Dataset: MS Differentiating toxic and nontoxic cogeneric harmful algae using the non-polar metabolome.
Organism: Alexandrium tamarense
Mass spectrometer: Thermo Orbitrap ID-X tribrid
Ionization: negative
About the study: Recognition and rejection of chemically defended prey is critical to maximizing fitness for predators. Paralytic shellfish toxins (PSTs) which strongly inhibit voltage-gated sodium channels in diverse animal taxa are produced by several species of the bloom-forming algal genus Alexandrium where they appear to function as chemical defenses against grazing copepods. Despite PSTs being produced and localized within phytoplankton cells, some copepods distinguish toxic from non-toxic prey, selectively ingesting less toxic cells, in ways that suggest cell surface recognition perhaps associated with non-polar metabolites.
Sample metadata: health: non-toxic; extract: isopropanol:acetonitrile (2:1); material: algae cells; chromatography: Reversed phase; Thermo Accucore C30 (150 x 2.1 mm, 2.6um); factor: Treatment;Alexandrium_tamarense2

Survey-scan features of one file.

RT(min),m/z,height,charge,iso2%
6.52,715.573,1.6e5,-,-
6.52,721.599,1.5e5,-,-
6.52,671.620,1.4e5,-,-
6.52,996.724,1.2e5,-,-
6.52,596.562,1.1e5,-,-
6.52,706.680,1.0e5,-,-
6.53,885.683,6.1e5,1,18
6.53,877.608,4.2e5,1,17
6.53,623.573,4.1e5,1,-
6.53,675.666,4.0e5,1,-
6.53,911.699,2.8e5,1,-
6.53,825.662,2.3e5,-,-
6.53,907.602,2.3e5,1,-
6.53,1084.729,2.0e5,1,33
6.53,963.715,1.9e5,1,-
6.53,921.704,1.7e5,-,-
6.53,960.642,1.4e5,-,-
6.53,1013.686,1.4e5,-,-
6.53,893.673,1.4e5,1,-
6.53,1041.704,1.2e5,-,-
6.53,689.536,1.2e5,-,-
6.53,789.626,1.1e5,-,-
6.54,961.638,4.0e5,1,25
6.54,708.547,2.3e5,-,-
6.54,835.590,2.1e5,1,-
6.54,947.720,1.9e5,1,-
6.54,1099.716,1.8e5,1,-
6.54,1349.819,1.6e5,1,-
6.54,829.621,1.4e5,1,-
6.54,1025.707,1.0e5,-,-
6.55,1395.349,5.4e5,1,-
6.55,733.543,3.8e5,1,-
6.55,719.532,3.3e5,-,-
6.55,1286.798,1.1e5,-,-
6.55,1470.932,1.1e5,-,-
6.56,1358.747,5.3e5,1,33
6.56,345.104,3.4e5,-,-
6.56,667.879,3.0e5,2,-
6.56,1125.730,1.4e5,-,-
6.56,1005.741,1.3e5,1,-
6.56,401.005,1.0e5,-,-
6.56,479.091,1.0e5,-,-
6.57,605.551,2.8e5,-,-
6.57,876.380,2.4e5,-,-
6.57,168.836,1.8e5,-,-
6.57,751.609,1.8e5,-,-
6.57,757.693,1.5e5,1,-
6.57,777.625,1.4e5,1,-
6.57,1005.693,1.1e5,1,-
6.57,903.694,1.1e5,1,-
6.57,1014.734,1.1e5,-,-
6.57,1001.698,1.0e5,-,-
6.58,1423.871,1.8e5,1,-
6.58,961.715,1.8e5,1,-
6.58,1437.887,1.5e5,-,-
6.58,172.830,1.5e5,-,-
6.58,847.631,1.4e5,1,-
6.58,1165.719,1.2e5,-,-
6.59,711.597,1.4e5,-,-
6.60,1021.677,1.1e5,-,-
6.61,1123.747,3.6e5,1,37
6.61,997.700,2.3e5,1,-
6.61,1324.766,1.4e5,1,-
6.61,1205.895,1.0e5,1,-
6.62,1071.716,2.8e5,1,-
6.62,1025.587,2.3e5,1,-
6.62,845.688,1.6e5,1,-
6.62,930.705,6.6e5,1,19
6.62,763.609,3.1e5,1,-
6.62,999.694,3.0e5,1,27
6.62,1359.879,2.5e5,1,42
6.62,737.594,2.2e5,1,-
6.62,859.667,1.5e5,1,-
6.63,170.833,3.3e5,-,-
6.63,898.542,1.5e5,-,-
6.63,1023.715,1.1e5,-,-
6.64,1372.763,3.7e5,1,-
6.64,1149.762,2.9e5,1,29
6.64,1169.919,2.8e5,1,-
6.64,953.713,1.8e5,-,-
6.64,1005.597,1.8e5,1,-
6.64,897.539,1.6e5,-,-
6.64,852.681,1.1e5,-,-
6.65,674.886,2.8e5,2,-
6.65,695.547,2.2e5,1,-
6.65,898.691,1.8e5,1,-
6.65,1033.724,1.5e5,-,-
6.65,1438.890,1.5e5,-,-
6.65,1451.902,1.2e5,1,-
6.66,1125.762,6.5e5,1,32
6.66,1073.731,4.3e5,1,-
6.66,777.662,1.8e5,1,-
6.66,1071.692,1.6e5,1,-
6.66,1011.607,1.3e5,1,-
6.66,1168.811,1.1e5,1,-
6.67,825.662,6.3e5,1,19
6.67,989.731,2.8e5,1,20
6.67,851.677,2.1e5,-,-
6.67,1079.715,1.9e5,1,-
6.67,197.808,1.3e5,-,-
